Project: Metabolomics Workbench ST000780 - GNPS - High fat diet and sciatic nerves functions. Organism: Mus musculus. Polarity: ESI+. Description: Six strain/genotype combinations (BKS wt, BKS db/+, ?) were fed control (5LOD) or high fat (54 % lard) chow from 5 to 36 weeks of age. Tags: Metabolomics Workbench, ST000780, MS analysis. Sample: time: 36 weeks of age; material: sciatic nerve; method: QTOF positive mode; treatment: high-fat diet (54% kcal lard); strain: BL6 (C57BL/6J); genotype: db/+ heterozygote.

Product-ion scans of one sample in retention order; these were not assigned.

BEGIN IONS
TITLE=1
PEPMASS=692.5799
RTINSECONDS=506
342.309 15
390.306 11
391.312 9
395.315 19
421.330 15
573.485 15
601.516 9
657.570 16
675.575 47
692.590 100
END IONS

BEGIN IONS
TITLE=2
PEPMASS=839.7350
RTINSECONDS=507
264.268 10
265.271 6
641.640 11
658.644 6
659.650 38
677.661 5
780.612 5
821.700 100
END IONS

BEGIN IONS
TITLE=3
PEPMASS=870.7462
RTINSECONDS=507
59.063 3
184.073 6
185.076 2
264.270 3
614.620 2
632.631 11
650.639 2
794.682 25
812.694 8
870.737 100
END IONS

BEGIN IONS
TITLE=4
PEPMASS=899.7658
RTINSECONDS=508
184.074 6
264.267 11
614.620 10
632.630 36
650.645 5
794.681 100
812.687 56
839.680 6
841.715 37
899.762 44
END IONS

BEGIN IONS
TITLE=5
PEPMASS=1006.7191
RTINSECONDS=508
116.968 2
195.035 34
264.268 3
614.615 3
632.633 16
794.682 46
812.692 19
1006.720 100
END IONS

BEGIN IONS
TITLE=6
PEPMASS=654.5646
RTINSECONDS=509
355.283 30
381.298 63
383.313 23
409.330 16
549.483 46
577.514 21
636.642 4
654.561 100
END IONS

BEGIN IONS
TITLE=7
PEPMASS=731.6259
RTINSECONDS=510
59.063 10
184.073 70
339.289 97
340.293 100
392.292 48
393.296 50
463.300 8
589.556 9
590.559 64
713.577 9
END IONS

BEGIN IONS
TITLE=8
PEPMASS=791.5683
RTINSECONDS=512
116.968 5
184.072 32
185.077 7
195.036 100
594.591 5
605.547 5
606.549 47
612.593 7
791.565 40
END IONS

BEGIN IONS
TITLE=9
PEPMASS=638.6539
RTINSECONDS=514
59.064 22
316.290 3
337.275 23
339.288 37
341.307 27
580.590 3
603.528 67
603.581 3
620.616 6
638.652 100
END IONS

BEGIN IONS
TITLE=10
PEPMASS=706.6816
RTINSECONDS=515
59.064 5
184.075 21
265.250 5
407.315 81
409.328 100
435.347 51
573.485 54
601.518 81
689.572 18
706.675 45
END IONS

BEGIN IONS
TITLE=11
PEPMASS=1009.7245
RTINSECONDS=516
184.074 16
308.295 12
587.541 7
815.696 100
844.671 9
992.795 16
1009.717 25
END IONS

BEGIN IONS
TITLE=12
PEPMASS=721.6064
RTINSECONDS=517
59.064 14
184.075 5
321.208 6
323.216 1
377.230 2
580.522 2
605.543 2
606.557 31
661.505 6
721.599 100
END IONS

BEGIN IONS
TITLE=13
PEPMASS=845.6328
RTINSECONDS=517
125.001 8
184.073 100
184.963 6
185.076 35
581.432 5
683.669 4
842.965 22
END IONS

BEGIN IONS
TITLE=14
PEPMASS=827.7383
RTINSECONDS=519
264.269 14
265.272 9
629.640 14
646.646 8
647.650 45
665.659 6
809.701 100
END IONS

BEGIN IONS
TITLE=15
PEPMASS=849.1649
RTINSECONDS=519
184.073 24
185.076 6
186.078 7
504.338 4
661.619 4
663.620 3
830.665 5
844.658 4
845.671 10
849.157 100
END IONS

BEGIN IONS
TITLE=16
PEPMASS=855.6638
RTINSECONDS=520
184.073 20
683.595 9
713.645 5
714.645 62
807.583 13
844.675 100
845.679 5
855.667 97
END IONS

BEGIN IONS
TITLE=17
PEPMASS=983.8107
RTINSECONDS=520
280.263 12
282.278 52
308.294 29
561.518 14
587.537 41
589.554 10
789.616 42
870.686 11
966.779 100
983.806 13
END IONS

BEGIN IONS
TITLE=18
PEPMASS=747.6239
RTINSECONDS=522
59.063 20
184.074 51
185.075 6
562.423 5
605.535 5
605.554 5
606.553 100
745.206 6
END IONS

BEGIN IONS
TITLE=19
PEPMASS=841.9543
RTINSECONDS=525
184.073 100
661.664 33
679.674 11
816.696 11
817.708 9
823.717 72
837.679 16
838.630 9
838.674 19
839.689 20
END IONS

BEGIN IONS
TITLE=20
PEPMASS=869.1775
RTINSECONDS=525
184.073 65
685.599 12
808.587 11
809.592 17
833.601 12
844.669 97
845.678 74
866.653 100
867.658 88
869.172 44
END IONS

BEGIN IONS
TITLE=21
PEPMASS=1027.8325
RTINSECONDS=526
308.295 35
310.310 10
603.532 28
605.548 96
833.670 6
845.678 15
870.690 6
1010.812 100
1027.832 27
END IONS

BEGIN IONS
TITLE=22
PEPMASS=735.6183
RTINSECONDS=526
59.062 23
124.999 3
184.073 65
185.075 11
282.277 11
339.290 9
618.607 6
636.607 4
718.529 3
735.624 100
END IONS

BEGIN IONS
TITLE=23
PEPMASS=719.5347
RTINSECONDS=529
341.304 33
342.308 28
343.299 10
344.302 12
417.334 24
418.337 37
578.520 7
684.599 39
702.606 100
END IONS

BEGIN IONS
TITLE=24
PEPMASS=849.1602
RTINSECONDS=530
184.074 40
185.076 13
186.078 14
629.550 4
661.617 6
663.620 12
844.669 6
845.677 5
846.684 13
849.161 100
END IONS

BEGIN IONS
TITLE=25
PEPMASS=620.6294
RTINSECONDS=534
266.284 20
284.295 4
354.371 10
600.703 1
602.620 32
620.629 100
END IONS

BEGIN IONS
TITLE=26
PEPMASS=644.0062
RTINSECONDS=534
341.304 41
342.308 46
607.563 5
608.564 100
609.575 20
626.577 4
END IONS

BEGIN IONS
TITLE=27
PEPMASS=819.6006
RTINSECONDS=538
116.968 5
184.073 28
185.076 6
195.036 100
761.588 7
END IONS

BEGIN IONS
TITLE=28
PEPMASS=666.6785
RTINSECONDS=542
59.064 18
267.271 3
341.307 20
551.503 2
607.568 30
608.629 6
609.754 2
631.531 4
649.583 2
666.684 100
END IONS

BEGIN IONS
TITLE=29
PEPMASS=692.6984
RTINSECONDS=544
59.063 15
577.519 56
634.647 3
647.457 7
692.701 100
END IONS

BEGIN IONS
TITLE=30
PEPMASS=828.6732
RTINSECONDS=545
184.073 15
195.036 2
264.268 3
618.626 1
630.615 8
648.630 9
666.632 2
687.623 13
810.675 23
828.678 100
END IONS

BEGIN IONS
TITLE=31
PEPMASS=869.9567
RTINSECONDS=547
184.073 100
686.606 9
807.588 15
810.608 15
835.602 9
844.674 77
845.678 19
865.719 9
866.658 85
867.663 26
END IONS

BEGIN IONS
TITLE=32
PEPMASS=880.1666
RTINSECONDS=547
184.073 24
697.612 6
739.644 4
821.606 6
870.690 100
871.708 7
872.705 96
END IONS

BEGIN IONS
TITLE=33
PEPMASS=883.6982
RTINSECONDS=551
184.073 12
711.621 8
835.614 14
872.706 100
873.705 6
883.696 14
END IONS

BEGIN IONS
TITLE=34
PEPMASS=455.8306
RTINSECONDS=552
321.210 100
339.218 7
407.319 18
455.832 30
END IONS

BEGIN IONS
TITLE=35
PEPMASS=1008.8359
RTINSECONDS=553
264.268 5
546.521 14
564.529 12
990.827 100
1008.833 35
END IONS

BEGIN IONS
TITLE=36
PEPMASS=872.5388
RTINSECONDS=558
125.000 10
184.073 100
184.851 5
184.963 7
185.069 7
504.341 4
608.463 12
689.639 4
869.910 39
END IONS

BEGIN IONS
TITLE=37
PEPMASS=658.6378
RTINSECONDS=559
360.351 16
640.625 100
658.644 26
END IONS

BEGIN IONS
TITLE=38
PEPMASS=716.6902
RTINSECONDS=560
59.063 31
339.288 4
378.268 2
575.533 4
601.537 2
716.687 100
END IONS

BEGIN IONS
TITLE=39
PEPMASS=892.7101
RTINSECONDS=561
339.288 10
575.499 48
577.515 70
593.512 25
601.513 30
603.531 26
619.523 37
833.601 10
857.750 100
875.761 55
END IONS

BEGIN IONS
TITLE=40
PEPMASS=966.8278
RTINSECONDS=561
264.267 9
530.526 6
548.535 20
948.817 100
966.826 43
END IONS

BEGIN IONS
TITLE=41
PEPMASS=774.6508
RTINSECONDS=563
184.072 42
339.289 11
475.377 20
477.390 8
573.488 17
601.526 11
603.535 100
633.582 15
659.588 12
756.722 14
END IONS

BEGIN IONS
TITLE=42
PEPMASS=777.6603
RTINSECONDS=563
59.063 9
184.071 2
321.209 2
385.274 3
386.272 2
388.319 2
636.587 2
662.619 25
717.572 5
777.664 100
END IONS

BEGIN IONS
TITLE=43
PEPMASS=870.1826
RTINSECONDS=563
184.074 100
683.603 10
807.585 10
836.598 8
844.677 35
844.716 10
845.687 36
866.665 55
867.664 44
870.181 29
END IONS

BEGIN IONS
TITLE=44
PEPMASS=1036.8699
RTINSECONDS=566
427.304 20
574.554 10
592.564 30
610.574 13
1018.859 100
1036.866 61
END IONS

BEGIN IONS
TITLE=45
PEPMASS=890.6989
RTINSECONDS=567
575.500 48
577.515 60
591.494 100
601.516 58
603.532 55
617.511 78
855.739 48
872.707 49
873.735 31
886.723 54
END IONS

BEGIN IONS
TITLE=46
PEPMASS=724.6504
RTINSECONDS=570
337.270 4
338.276 6
339.282 2
423.345 40
425.361 29
426.401 7
427.403 8
605.549 37
689.632 24
724.644 100
END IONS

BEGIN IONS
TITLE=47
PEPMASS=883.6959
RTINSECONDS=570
184.073 11
711.622 8
835.609 15
872.705 100
873.709 4
END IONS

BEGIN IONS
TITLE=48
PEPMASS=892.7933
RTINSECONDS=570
573.487 8
575.502 100
577.518 62
593.506 7
601.517 71
603.533 68
839.749 7
857.755 95
875.761 27
892.784 96
END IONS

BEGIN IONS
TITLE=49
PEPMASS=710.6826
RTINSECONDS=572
339.289 44
411.383 53
675.625 100
693.637 7
END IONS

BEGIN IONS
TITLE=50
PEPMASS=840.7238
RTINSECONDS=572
337.274 14
543.440 100
545.455 90
569.455 17
571.471 22
573.486 16
597.486 84
599.502 97
601.516 12
823.674 91
END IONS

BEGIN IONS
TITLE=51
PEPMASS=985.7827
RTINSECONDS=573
59.063 4
195.036 1
504.348 1
712.594 1
867.717 1
872.705 2
886.721 10
925.642 3
968.831 1
985.777 100
END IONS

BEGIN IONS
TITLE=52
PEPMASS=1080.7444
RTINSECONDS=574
184.074 5
886.721 95
1045.880 100
1063.888 53
1080.750 30
END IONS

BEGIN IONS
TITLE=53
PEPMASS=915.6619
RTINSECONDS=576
195.035 41
601.515 35
602.519 57
603.532 20
604.534 36
615.496 46
616.500 100
618.518 39
880.742 40
898.751 91
END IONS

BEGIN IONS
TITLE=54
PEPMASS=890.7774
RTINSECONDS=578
545.451 7
575.502 11
577.517 22
591.497 41
593.512 5
603.532 12
617.512 40
873.747 22
886.721 5
890.770 100
END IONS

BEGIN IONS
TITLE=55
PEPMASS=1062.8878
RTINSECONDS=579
600.568 6
602.583 11
618.579 5
620.595 8
1044.875 100
1062.880 66
END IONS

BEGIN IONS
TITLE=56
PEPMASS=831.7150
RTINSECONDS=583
59.063 15
184.073 3
394.403 1
395.410 2
604.534 1
689.638 1
690.649 14
795.629 1
814.660 1
831.711 100
END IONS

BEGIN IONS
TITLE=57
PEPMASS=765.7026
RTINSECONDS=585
465.392 19
466.396 31
468.412 11
491.410 29
492.409 59
549.485 9
550.490 21
576.506 17
577.519 28
578.521 100
END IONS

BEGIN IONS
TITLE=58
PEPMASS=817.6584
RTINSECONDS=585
518.428 38
519.440 64
520.443 100
545.456 31
546.459 58
572.474 32
574.489 55
600.505 56
602.521 66
800.683 57
END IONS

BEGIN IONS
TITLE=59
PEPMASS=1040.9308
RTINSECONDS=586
401.289 8
603.589 6
604.590 7
621.597 6
622.607 9
640.619 17
1022.881 100
1023.897 4
END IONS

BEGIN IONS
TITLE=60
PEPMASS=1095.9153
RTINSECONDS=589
184.073 6
195.036 4
900.737 13
901.742 100
1060.902 5
1078.913 9
END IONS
